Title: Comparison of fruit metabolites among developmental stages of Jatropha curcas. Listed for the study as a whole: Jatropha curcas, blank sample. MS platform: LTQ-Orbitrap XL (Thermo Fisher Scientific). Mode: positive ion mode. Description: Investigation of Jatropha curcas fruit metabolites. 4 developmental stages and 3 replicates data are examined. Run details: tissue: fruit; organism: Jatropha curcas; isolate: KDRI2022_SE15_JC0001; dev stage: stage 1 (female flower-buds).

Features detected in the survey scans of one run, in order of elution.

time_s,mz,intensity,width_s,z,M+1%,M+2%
8,235.184,1.1e5,11,-,-,-
27,143.039,7.1e5,25,-,-,-
27,132.004,5.6e5,13,-,-,-
31,102.013,3.4e5,65,-,-,-
38,132.004,4.9e5,10,-,-,-
44,143.039,7.9e5,21,-,-,-
44,171.149,5.2e5,13,-,-,-
44,132.003,5.0e5,27,-,-,-
44,235.175,8.1e4,41,-,-,-
46,171.034,2.4e5,67,-,-,-
54,143.040,6.3e5,18,-,-,-
69,132.004,4.3e5,8,-,-,-
71,143.040,6.4e5,13,-,-,-
75,143.039,7.0e5,10,-,-,-
83,130.008,7.5e5,11,-,-,-
83,132.003,3.7e5,110,-,-,-
85,143.039,6.2e5,31,-,-,-
96,121.122,4.8e5,56,-,-,-
113,130.008,6.5e5,15,-,-,-
113,171.149,5.3e5,102,-,-,-
115,121.122,6.3e5,19,-,-,-
121,102.013,2.5e5,103,-,-,-
136,103.112,3.0e5,44,-,-,-
138,121.122,8.1e5,14,-,-,-
142,130.008,5.1e5,20,-,-,-
150,103.112,3.3e5,10,-,-,-
183,171.149,4.9e5,33,-,-,-
185,436.341,1.0e5,208,1,35,-
187,130.008,4.2e5,37,-,-,-
191,171.149,5.0e5,35,-,-,-
214,103.112,5.7e5,17,-,-,-
222,130.008,3.3e5,8,-,-,-
224,230.175,8.4e4,29,-,-,-
226,171.149,5.2e5,55,-,-,-
226,328.320,1.8e5,158,-,-,-
226,300.289,1.7e5,174,-,-,-
236,103.112,5.7e5,8,-,-,-
236,134.987,3.0e5,114,-,-,-
237,176.032,1.4e5,130,-,-,-
237,227.200,8.4e4,181,1,16,-
239,255.231,3.0e5,207,-,-,-
247,103.112,6.0e5,11,-,-,-
251,223.057,9.2e4,87,-,-,-
255,131.052,1.0e5,179,-,-,-
256,235.184,8.6e4,13,-,-,-
258,204.026,2.0e5,94,-,-,-
260,176.032,1.5e5,15,-,-,-
262,195.063,8.1e4,81,-,-,-
266,269.247,1.1e5,205,-,-,-
270,1146.753,1.1e5,71,-,-,-
274,103.112,6.1e5,27,1,8,-
275,151.035,3.6e5,8,-,-,-
275,146.165,3.5e5,17,-,-,-
275,110.008,2.5e5,8,-,-,-
277,111.009,1.7e5,6,-,-,-
279,112.006,8.6e5,6,-,-,-
279,128.019,8.4e5,6,-,-,-
279,547.935,5.7e5,10,3,100,-
279,411.454,2.6e5,20,-,-,-
279,411.203,2.2e5,22,-,-,-
281,562.336,3.2e5,23,2,81,-
281,161.030,1.4e5,13,-,-,-
281,215.993,1.3e5,11,-,-,-
283,112.013,1.4e5,6,-,-,-
284,281.978,1.1e5,25,-,-,-
286,225.993,2.7e5,6,-,-,-
288,411.705,1.1e5,19,-,-,-
288,396.961,9.4e4,21,-,-,-
288,577.905,8.5e4,19,-,-,-
290,151.032,5.8e5,10,-,-,-
290,225.992,3.2e5,18,-,-,-
290,110.005,1.9e5,30,-,-,-
290,431.937,1.2e5,21,-,-,-
290,253.485,1.0e5,21,-,-,-
290,180.131,1.0e5,33,-,-,-
290,639.884,9.9e4,21,-,-,-
290,669.880,8.9e4,18,-,-,-
290,240.953,8.3e4,21,-,-,-
291,337.970,6.4e5,25,1,25,-
291,151.028,2.2e5,24,-,-,-
291,194.147,2.1e5,32,-,-,-
291,146.030,1.5e5,24,-,-,-
291,533.918,1.3e5,19,-,-,-
291,443.987,1.3e5,22,-,-,-
291,476.428,1.0e5,21,2,71,-
291,531.420,9.6e4,19,-,-,-
291,543.923,8.9e4,16,-,-,-
293,154.036,5.0e5,27,-,-,-
293,496.909,4.3e5,24,-,-,-
293,410.923,3.3e5,25,-,-,-
293,474.930,1.7e5,13,-,-,-
293,582.250,1.3e5,9,-,-,-
293,575.912,1.2e5,18,-,-,-
293,381.961,1.2e5,16,2,62,-
293,189.079,1.0e5,18,-,-,-
293,244.003,9.5e4,16,-,-,-
293,386.923,9.4e4,25,-,-,-
293,461.431,8.9e4,19,-,-,-
293,583.249,8.6e4,18,-,-,-
294,382.929,6.8e5,25,-,-,-
